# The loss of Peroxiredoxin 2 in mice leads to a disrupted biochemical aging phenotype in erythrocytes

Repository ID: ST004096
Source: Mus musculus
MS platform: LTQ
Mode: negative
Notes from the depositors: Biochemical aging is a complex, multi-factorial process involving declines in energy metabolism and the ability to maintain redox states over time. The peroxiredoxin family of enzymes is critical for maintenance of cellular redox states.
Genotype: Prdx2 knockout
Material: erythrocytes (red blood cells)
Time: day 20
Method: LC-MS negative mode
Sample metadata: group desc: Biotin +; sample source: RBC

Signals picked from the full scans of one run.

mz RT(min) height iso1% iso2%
271.2 2.54 1.3e3 - -
266.5 2.55 1.2e3 - -
272.9 2.58 9.6e2 - -
312.6 2.59 2.3e3 - -
357.0 2.60 1.6e3 33 -
144.3 2.61 3.4e3 - -
251.1 2.64 1.9e3 - -
386.8 2.64 9.5e2 - -
194.2 2.65 2.4e3 - -
266.8 2.66 1.3e3 - -
440.5 2.66 1.0e3 - -
286.8 2.67 3.1e3 27 -
160.2 2.67 1.5e3 - -
288.1 2.67 1.1e3 - -
295.2 2.67 9.6e2 - -
225.1 2.68 2.6e3 - -
471.3 2.68 1.2e3 - -
259.0 2.68 1.2e3 - -
267.2 2.68 9.6e2 - -
418.2 2.69 1.3e3 - -
237.1 2.70 1.3e3 - -
434.9 2.70 1.2e3 - -
261.2 2.71 1.1e3 - -
187.1 2.72 5.0e3 - -
144.4 2.72 2.5e3 - -
246.2 2.73 2.0e3 - -
460.1 2.74 2.4e3 40 -
206.1 2.74 1.5e3 - -
367.2 2.74 1.2e3 - -
333.6 2.74 1.3e3 - -
266.2 2.74 1.0e3 - -
203.0 2.75 3.4e3 - -
238.1 2.76 3.9e3 - -
328.5 2.77 1.5e3 - -
372.4 2.77 1.2e3 - -
250.2 2.78 1.5e3 - -
242.4 2.78 1.5e3 - -
177.1 2.78 5.0e3 - -
268.5 2.78 1.1e3 - -
278.2 2.78 9.8e2 - -
418.9 2.78 9.6e2 - -
178.1 2.79 1.2e4 - -
356.7 2.79 1.3e3 - -
459.1 2.79 9.5e2 - -
191.1 2.80 3.0e3 - -
334.6 2.80 1.9e3 - -
260.8 2.80 1.3e3 - -
228.9 2.81 7.4e3 - -
372.7 2.81 1.2e3 - -
246.6 2.81 1.8e3 - -
413.2 2.82 5.6e3 41 -
515.4 2.82 1.4e3 37 -
435.2 2.82 9.9e2 - -
412.2 2.83 1.7e3 - -
350.3 2.83 1.3e3 - -
558.9 2.84 3.5e3 34 -
561.0 2.84 1.9e3 - -
312.3 2.84 1.8e3 - -
250.7 2.85 3.7e3 - -
247.1 2.86 1.5e3 - -
605.9 2.87 9.8e2 - -
574.1 2.87 1.8e3 22 -
293.2 2.88 1.0e3 - -
862.8 2.88 9.7e2 - -
270.1 2.89 5.6e3 - -
282.1 2.89 5.1e3 - -
468.6 2.89 3.2e3 - -
639.9 2.89 2.9e3 29 -
272.1 2.89 2.3e3 - -
233.1 2.89 2.3e3 - -
210.1 2.89 1.8e3 - -
494.7 2.89 1.7e3 30 -
385.2 2.89 1.4e3 - -
306.0 2.89 1.4e3 - -
110.3 2.89 1.3e3 - -
273.1 2.89 1.2e3 - -
234.0 2.90 1.1e4 28 -
421.1 2.90 9.8e3 35 17
236.0 2.90 6.4e3 23 22
215.3 2.90 5.6e3 - -
222.2 2.90 2.3e3 - -
264.2 2.90 1.9e3 - -
271.1 2.90 1.9e3 - -
469.6 2.90 1.7e3 31 -
216.3 2.90 1.6e3 - -
321.6 2.90 1.3e3 - -
314.5 2.90 1.2e3 - -
301.2 2.90 1.2e3 - -
285.7 2.90 1.0e3 - -
338.0 2.90 9.7e2 - -
419.1 2.90 1.2e4 - -
243.2 2.90 5.2e3 - -
223.1 2.90 4.2e3 - -
284.1 2.90 3.6e3 - -
996.1 2.90 2.2e3 - -
257.3 2.90 2.1e3 - -
440.2 2.90 2.0e3 42 -
298.1 2.90 2.0e3 - -
316.3 2.90 1.9e3 - -
218.2 2.90 1.6e3 - -
285.1 2.90 1.5e3 - -
267.3 2.90 1.2e3 - -
391.9 2.90 1.1e3 - -
332.5 2.90 1.0e3 - -
276.0 2.90 1.0e3 - -
281.6 2.91 9.9e3 - -
820.9 2.91 2.3e3 37 -
363.2 2.91 2.2e3 - -
196.0 2.91 2.1e3 - -
818.8 2.91 1.3e3 - -
344.7 2.91 1.1e3 - -
641.9 2.92 2.5e3 51 -
643.9 2.92 1.5e3 - -
437.0 2.92 1.2e3 - -
156.3 2.92 1.9e3 - -
502.7 2.92 1.6e3 - -
328.9 2.92 1.2e3 - -
367.6 2.92 1.1e3 - -
178.1 2.93 9.8e3 - -
413.2 2.94 3.2e3 - -
204.2 2.94 1.4e3 - -
411.0 2.94 1.1e3 - -
504.1 2.94 9.6e2 - -
241.1 2.95 4.0e3 - -
365.9 2.95 1.7e3 33 -
559.3 2.95 1.2e3 38 -
242.4 2.96 2.0e3 - -
333.5 2.96 1.1e3 - -
296.3 2.96 9.8e2 - -
297.2 2.96 2.3e3 - -
365.2 2.97 1.2e3 - -
328.1 2.97 9.8e2 - -
189.1 2.99 4.2e3 - -
313.1 2.99 1.3e3 - -
202.4 3.00 1.6e3 - -
449.6 3.00 1.2e3 - -
440.5 3.00 1.1e3 - -
205.0 3.01 1.8e3 - -
282.2 3.02 1.9e3 - -
316.6 3.03 2.3e3 - -
299.1 3.03 1.4e3 - -
434.3 3.03 1.2e3 - -
268.1 3.04 3.0e3 - -
293.2 3.04 1.1e3 24 -
228.9 3.05 8.9e3 - -
334.6 3.05 2.3e3 - -
266.8 3.05 1.5e3 - -
356.7 3.05 1.3e3 - -
418.2 3.05 1.1e3 - -
350.5 3.06 1.2e3 - -
418.4 3.06 1.0e3 - -
272.3 3.06 1.0e3 - -
400.9 3.06 9.5e2 40 -
312.4 3.07 2.0e3 - -
540.5 3.07 1.1e3 - -
250.8 3.08 4.1e3 13 -
328.6 3.08 2.0e3 - -
282.4 3.08 1.9e3 - -
202.3 3.09 2.7e3 - -
372.9 3.09 1.4e3 - -
286.5 3.09 1.3e3 - -
396.2 3.09 1.2e3 - -
512.0 3.09 1.2e3 - -
295.1 3.09 1.1e3 - -
228.2 3.10 8.0e3 - -
462.2 3.10 6.5e3 - -
120.4 3.10 3.4e3 - -
286.8 3.10 1.7e3 - -
221.1 3.10 1.3e3 - -
205.1 3.11 1.4e3 - -
193.1 3.11 1.3e3 - -
252.7 3.11 1.3e3 - -
385.1 3.12 1.4e3 - -
594.6 3.12 1.2e3 18 -
411.5 3.12 1.1e3 - -
311.2 3.12 2.9e3 - -
484.2 3.12 2.6e3 - -
302.2 3.12 2.2e3 - -
287.7 3.13 7.2e3 20 -
289.7 3.13 6.5e3 21 9
325.8 3.13 5.5e3 - -
511.0 3.13 4.5e3 - -
278.0 3.13 3.2e3 - -
775.7 3.13 2.4e3 40 -
773.8 3.13 2.2e3 - -
196.1 3.13 1.5e3 - -
257.3 3.13 1.4e3 - -
261.2 3.13 1.3e3 - -
300.2 3.13 1.0e3 - -
343.9 3.13 9.6e2 - -
508.9 3.14 8.0e3 26 -
303.1 3.14 7.2e3 - -
304.9 3.14 5.9e3 - -
507.0 3.14 5.2e3 - -
327.2 3.14 2.0e3 - -
342.0 3.14 1.2e3 - -
483.1 3.14 9.8e2 - -
327.9 3.14 4.9e3 - -
328.9 3.14 2.1e3 - -
647.5 3.15 1.8e3 24 -
592.6 3.15 1.4e3 35 -
250.4 3.16 2.1e3 - -
409.6 3.16 1.8e3 - -
411.7 3.16 1.4e3 - -
192.1 3.17 1.1e3 - -
385.1 3.17 2.7e3 - -
268.3 3.17 9.9e2 - -
331.5 3.18 1.3e3 - -
312.1 3.18 1.1e3 - -
156.3 3.21 1.9e3 - -
252.8 3.21 1.4e3 - -
306.2 3.21 1.3e3 - -
237.0 3.21 1.0e3 - -
485.2 3.21 9.6e2 - -
462.1 3.22 1.2e4 24 15
434.5 3.22 1.3e3 - -
211.1 3.23 2.5e3 - -
382.8 3.24 1.1e3 - -
385.1 3.25 1.5e3 - -
273.0 3.26 1.4e3 - -
350.6 3.27 1.7e3 - -
540.0 3.27 1.5e3 - -
516.3 3.27 1.2e3 - -
456.7 3.27 1.1e3 - -
266.4 3.27 1.5e3 - -
197.0 3.28 6.5e3 - -
202.2 3.28 2.1e3 - -
440.1 3.28 1.2e3 - -
482.9 3.28 1.1e3 - -
290.8 3.28 9.5e2 - -
249.2 3.29 1.3e3 - -
365.4 3.29 1.1e3 - -
280.6 3.29 1.1e3 - -
504.4 3.29 9.6e2 - -
286.7 3.30 1.2e3 - -
240.1 3.30 3.2e3 - -
265.1 3.30 1.0e3 - -
492.1 3.31 1.3e3 - -
506.0 3.31 9.5e2 - -
372.9 3.32 2.9e3 - -
246.7 3.32 1.8e3 - -
410.8 3.32 1.2e3 - -
526.0 3.32 1.1e3 - -
466.8 3.33 1.1e3 - -
360.7 3.34 1.3e3 - -
286.3 3.34 1.2e3 - -
243.1 3.34 4.4e3 - -
416.9 3.34 1.2e3 - -
286.9 3.35 1.3e3 - -
258.5 3.35 1.0e3 - -
449.3 3.35 9.5e2 - -
396.0 3.36 1.0e3 - -
208.1 3.37 6.5e3 - -
330.5 3.37 2.6e3 - -
209.1 3.37 1.7e3 - -
433.9 3.37 1.7e3 - -
373.6 3.37 1.2e3 - -
222.3 3.37 1.2e3 - -
404.5 3.37 9.6e2 - -
437.8 3.37 1.1e3 - -
335.8 3.37 1.0e3 - -
440.1 3.38 1.6e3 - -
324.9 3.38 9.8e2 - -
142.3 3.39 2.8e3 - -
285.3 3.39 1.2e3 - -
299.3 3.39 1.2e3 - -
392.6 3.39 9.5e2 - -
430.1 3.40 1.4e3 43 -
206.2 3.40 1.9e3 - -
300.8 3.40 1.7e3 - -
250.3 3.41 1.8e3 - -
208.1 3.42 4.2e3 - -
313.2 3.42 3.6e3 - -
247.0 3.42 1.5e3 - -
314.1 3.42 1.5e3 - -
435.6 3.42 9.9e2 - -
460.1 3.43 3.0e3 45 -
518.3 3.43 1.3e3 - -
434.6 3.43 1.2e3 - -
485.3 3.43 9.7e2 - -
356.6 3.44 2.3e3 25 -
372.8 3.44 1.2e3 - -
194.2 3.44 1.7e3 - -
350.5 3.44 1.7e3 - -
271.4 3.44 1.3e3 - -
293.1 3.44 1.3e3 - -
370.6 3.44 1.2e3 - -
432.2 3.45 8.2e3 21 21
224.1 3.45 1.6e3 - -
267.2 3.45 1.3e3 - -
454.0 3.45 9.7e2 - -
240.2 3.46 1.6e3 - -
454.5 3.46 1.3e3 - -
411.3 3.46 1.1e3 - -
488.4 3.46 1.1e3 - -
245.8 3.46 1.1e3 - -
471.9 3.46 1.0e3 - -
485.7 3.47 9.8e2 - -
272.8 3.47 1.5e3 - -
462.6 3.48 9.8e2 - -
154.2 3.49 2.0e3 - -
266.8 3.49 1.8e3 - -
192.1 3.49 1.5e3 - -
264.2 3.49 1.3e3 - -
325.0 3.49 1.0e3 - -
164.1 3.50 1.0e4 - -
149.1 3.50 1.1e4 - -
412.7 3.50 1.0e3 - -
246.3 3.51 2.2e3 - -
416.9 3.51 1.5e3 - -
236.7 3.51 1.4e3 - -
273.1 3.51 1.3e3 - -
433.6 3.51 1.3e3 - -
268.1 3.51 1.1e3 - -
344.8 3.51 1.1e3 - -
440.5 3.52 1.7e3 - -
434.8 3.52 1.2e3 - -
301.1 3.52 1.2e3 - -
462.5 3.52 1.2e3 - -
457.4 3.52 1.0e3 - -
546.1 3.52 1.0e3 - -
481.4 3.52 9.5e2 - -
144.3 3.53 8.3e3 - -
464.0 3.53 1.1e3 - -
484.8 3.53 1.1e3 - -
491.9 3.53 9.6e2 - -
350.4 3.53 1.5e3 - -
396.5 3.53 1.5e3 - -
294.2 3.53 1.3e3 - -
441.9 3.53 1.3e3 - -
436.8 3.53 1.2e3 - -
439.9 3.53 1.2e3 - -
586.7 3.53 9.9e2 - -
313.2 3.54 2.7e3 - -
316.5 3.54 2.2e3 - -
372.6 3.54 1.5e3 - -
539.7 3.54 1.3e3 - -
314.3 3.54 1.3e3 - -
493.2 3.54 1.2e3 - -
492.4 3.54 1.0e3 - -
228.2 3.55 3.3e3 - -
418.1 3.55 2.3e3 - -
456.3 3.55 2.3e3 - -
265.1 3.55 9.8e2 - -
308.8 3.55 9.5e2 - -
434.2 3.56 3.0e3 28 -
501.6 3.56 1.1e3 - -
623.3 3.56 1.1e3 - -
120.4 3.57 2.3e3 - -
331.4 3.57 1.2e3 - -
436.9 3.57 1.1e3 - -
588.3 3.57 1.1e3 - -
440.3 3.57 2.0e3 45 -
246.6 3.57 1.5e3 - -
460.7 3.57 1.1e3 - -
419.5 3.57 1.1e3 - -
394.9 3.57 1.0e3 - -
202.3 3.58 2.4e3 - -
333.9 3.58 2.0e3 - -
156.3 3.58 1.9e3 - -
261.2 3.58 1.7e3 - -
518.2 3.58 1.5e3 - -
490.5 3.58 1.0e3 - -
265.3 3.58 9.7e2 - -
128.3 3.59 1.6e3 - -
258.9 3.59 1.2e3 - -
528.3 3.59 9.7e2 - -
221.1 3.60 3.9e3 - -
266.5 3.60 1.8e3 - -
218.1 3.60 1.2e3 - -
624.2 3.60 1.1e3 - -
387.0 3.60 1.1e3 - -
500.3 3.60 9.8e2 - -
501.2 3.60 9.6e2 - -
359.1 3.60 1.0e3 - -
443.2 3.60 1.0e3 - -
246.0 3.61 1.7e3 - -
363.9 3.61 1.6e3 - -
454.2 3.61 1.2e3 - -
264.3 3.61 1.2e3 - -
525.0 3.61 1.1e3 - -
492.3 3.61 1.0e3 - -
602.1 3.61 9.8e2 - -
267.1 3.62 1.7e3 - -
469.1 3.63 5.7e3 27 -
512.9 3.63 2.9e3 35 -
312.9 3.63 2.6e3 - -
468.5 3.63 1.3e3 - -
498.5 3.63 9.9e2 - -
242.2 3.63 1.9e3 - -
303.4 3.63 1.8e3 - -
329.2 3.63 1.4e3 - -
520.7 3.63 1.0e3 - -
432.0 3.63 9.8e2 - -
460.5 3.64 1.2e3 - -
501.9 3.64 1.0e3 - -
210.1 3.64 9.7e2 - -
221.1 3.65 3.7e3 - -
479.6 3.65 9.9e2 - -
463.5 3.65 9.5e2 - -
